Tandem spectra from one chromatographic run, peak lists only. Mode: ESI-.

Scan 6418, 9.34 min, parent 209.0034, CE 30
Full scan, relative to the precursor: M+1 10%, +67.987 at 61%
76.9682:42 84.9893:46 126.9998:999 127.0365:40 141.0159:208 154.9455:39 166.9827:51 183.1139:35 191.0559:43 196.9577:244

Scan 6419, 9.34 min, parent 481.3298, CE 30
141.0166:248 175.1289:218 236.8118:242 256.1665:262 304.2081:362 391.2336:999

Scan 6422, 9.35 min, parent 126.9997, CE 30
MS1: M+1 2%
95.7509:783 96.0260:833 108.8200:800 123.1821:999

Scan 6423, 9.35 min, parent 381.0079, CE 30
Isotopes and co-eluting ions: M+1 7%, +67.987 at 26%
174.9911:132 201.0892:30 217.0019:999 217.0387:94

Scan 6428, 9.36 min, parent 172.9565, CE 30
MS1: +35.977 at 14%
154.9459:999 172.9565:193

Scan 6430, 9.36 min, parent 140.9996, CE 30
76.9506:955 91.4669:862 98.8601:999

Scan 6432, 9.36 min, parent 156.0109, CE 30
78.9715:16 92.0490:478 156.0110:999

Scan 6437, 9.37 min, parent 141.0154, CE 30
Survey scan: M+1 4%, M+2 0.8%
80.9539:999 88.8556:680 88.9661:794 93.7996:703 94.8819:728 108.6093:844

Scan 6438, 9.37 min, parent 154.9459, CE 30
72.9915:145 75.0669:9 103.9066:10 154.9458:999

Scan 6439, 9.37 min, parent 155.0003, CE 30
72.9916:999 73.0276:100 134.8623:69 155.0002:92

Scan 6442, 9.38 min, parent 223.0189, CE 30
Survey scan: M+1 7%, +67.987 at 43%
99.0048:48 141.0154:999 141.0498:45

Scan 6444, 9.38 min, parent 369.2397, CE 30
73.5266:679 165.2417:715 201.3151:999 214.2048:654 216.9684:682 260.6786:784 267.2023:680

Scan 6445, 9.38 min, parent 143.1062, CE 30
97.5774:165 143.1062:999

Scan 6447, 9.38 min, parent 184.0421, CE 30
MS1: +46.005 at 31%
76.9685:72 94.9790:41 166.0318:98 180.8707:8 182.0266:16 184.0422:999

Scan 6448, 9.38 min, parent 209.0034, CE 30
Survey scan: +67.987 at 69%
76.9687:70 99.0045:49 103.0699:35 126.9996:999 127.0363:42 141.0154:212 158.9128:40 183.2076:42 191.0558:40 201.0889:37

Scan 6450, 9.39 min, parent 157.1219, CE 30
75.0071:206 89.0229:49 93.0523:33 98.9377:206 113.0956:81 113.9247:892 157.1219:999

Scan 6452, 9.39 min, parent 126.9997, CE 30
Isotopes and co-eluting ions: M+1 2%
76.8587:916 77.8107:999

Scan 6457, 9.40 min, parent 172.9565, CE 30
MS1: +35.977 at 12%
154.9458:999 172.9565:191

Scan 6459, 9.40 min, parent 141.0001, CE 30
93.4494:838 116.5480:897 125.1596:999

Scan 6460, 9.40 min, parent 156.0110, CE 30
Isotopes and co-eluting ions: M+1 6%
78.9716:13 79.9795:15 92.0490:434 156.0109:999

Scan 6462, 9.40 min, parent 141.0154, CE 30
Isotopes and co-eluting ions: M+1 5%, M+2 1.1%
79.7218:968 114.2433:999

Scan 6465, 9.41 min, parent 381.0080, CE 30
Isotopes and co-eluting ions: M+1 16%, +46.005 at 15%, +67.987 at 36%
174.9906:139 202.9342:34 217.0020:999 217.0391:73

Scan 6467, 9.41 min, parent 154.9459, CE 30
72.9916:128 73.0279:20 84.0650:11 113.0596:10 135.9474:10 154.9459:999

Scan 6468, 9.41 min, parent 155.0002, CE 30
72.9915:999 73.0280:80 97.8748:64 101.9214:53 124.9725:61 126.9469:53

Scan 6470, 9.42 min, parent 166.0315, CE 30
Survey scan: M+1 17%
88.5118:992 114.5879:845 149.2662:999

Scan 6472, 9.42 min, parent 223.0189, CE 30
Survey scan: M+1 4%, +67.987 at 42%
99.0048:48 141.0154:999 141.0514:37

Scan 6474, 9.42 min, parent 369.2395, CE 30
76.2737:262 100.8056:271 134.3057:283 144.5892:279 180.6153:325 198.7094:999

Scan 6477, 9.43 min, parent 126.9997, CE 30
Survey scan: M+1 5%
76.2067:766 95.3506:844 98.5338:874 104.6880:999

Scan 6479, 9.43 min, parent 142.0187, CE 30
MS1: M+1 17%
78.4865:892 127.2055:999 138.5465:969

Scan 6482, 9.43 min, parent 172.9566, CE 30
154.9458:999 172.9565:200

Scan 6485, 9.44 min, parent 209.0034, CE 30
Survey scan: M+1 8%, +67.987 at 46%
76.9688:64 84.9891:36 126.9998:999 141.0155:233 166.9829:67 172.9562:32 191.0565:68 202.9208:43

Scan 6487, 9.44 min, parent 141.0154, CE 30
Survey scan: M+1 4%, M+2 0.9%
76.5988:904 79.9431:856 94.6284:878 137.0293:999 137.8072:962

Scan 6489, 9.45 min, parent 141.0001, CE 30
72.2187:849 98.9676:895 118.3997:864 135.3274:999

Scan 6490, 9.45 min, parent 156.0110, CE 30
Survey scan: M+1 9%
78.9718:36 79.9796:37 92.0490:459 156.0110:999

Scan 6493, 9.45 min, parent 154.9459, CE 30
72.9915:104 73.0278:34 82.8982:8 136.8360:9 154.9459:999

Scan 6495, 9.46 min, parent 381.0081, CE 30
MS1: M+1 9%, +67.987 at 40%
174.9913:107 217.0018:999 217.0388:81

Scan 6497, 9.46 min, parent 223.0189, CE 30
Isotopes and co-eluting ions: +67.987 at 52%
99.0046:54 141.0154:999 141.0515:39

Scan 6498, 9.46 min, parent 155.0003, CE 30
72.9915:999 73.0278:137 76.9685:74 82.8878:61 155.0009:68

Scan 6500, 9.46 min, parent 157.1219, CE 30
75.0072:267 89.0226:44 93.0522:80 98.9376:223 113.0956:78 113.9247:793 114.9317:27 157.1219:999

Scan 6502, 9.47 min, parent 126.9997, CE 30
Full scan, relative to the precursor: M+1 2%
70.7030:883 80.3806:870 121.1383:999

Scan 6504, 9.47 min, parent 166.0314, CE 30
73.5163:965 75.4263:999 78.7629:921 97.6793:989 117.5207:954

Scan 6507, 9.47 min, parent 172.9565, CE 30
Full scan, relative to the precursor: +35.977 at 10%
154.9459:999 172.9565:192

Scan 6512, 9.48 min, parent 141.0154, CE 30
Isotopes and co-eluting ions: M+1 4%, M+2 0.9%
83.4971:967 101.5743:813 105.7566:999 122.7493:881

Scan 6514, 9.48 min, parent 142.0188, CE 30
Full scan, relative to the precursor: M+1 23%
76.0769:999 117.4567:866 127.3470:998

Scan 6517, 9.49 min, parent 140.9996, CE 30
73.5346:826 87.3028:999 91.0129:889 130.5477:861 137.8924:840

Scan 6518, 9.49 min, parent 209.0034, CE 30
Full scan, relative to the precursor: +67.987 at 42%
126.9997:999 141.0155:245 150.8095:42 175.0349:34 191.0560:48

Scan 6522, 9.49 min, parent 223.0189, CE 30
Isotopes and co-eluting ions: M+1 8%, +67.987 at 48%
99.0050:49 141.0154:999 141.0494:47

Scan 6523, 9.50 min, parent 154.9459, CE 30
72.9916:145 73.0280:12 112.9359:8 154.9459:999

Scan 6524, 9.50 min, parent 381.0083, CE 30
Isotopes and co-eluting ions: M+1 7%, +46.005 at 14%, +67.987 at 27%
174.9913:117 217.0019:999 217.0391:66

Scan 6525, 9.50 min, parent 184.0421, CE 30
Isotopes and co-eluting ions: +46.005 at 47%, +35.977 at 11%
76.9684:60 94.9788:30 118.9065:7 166.0317:109 167.8531:7 182.0256:9 184.0422:999

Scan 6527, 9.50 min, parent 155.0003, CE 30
72.9916:999

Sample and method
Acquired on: Thermo Q Exactive Plus Orbitrap
Preparation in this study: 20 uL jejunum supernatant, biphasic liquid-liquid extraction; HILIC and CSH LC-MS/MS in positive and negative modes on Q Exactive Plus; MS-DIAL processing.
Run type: pooled QC
Method: CSH, negative mode
Run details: material: Jejunum
Title: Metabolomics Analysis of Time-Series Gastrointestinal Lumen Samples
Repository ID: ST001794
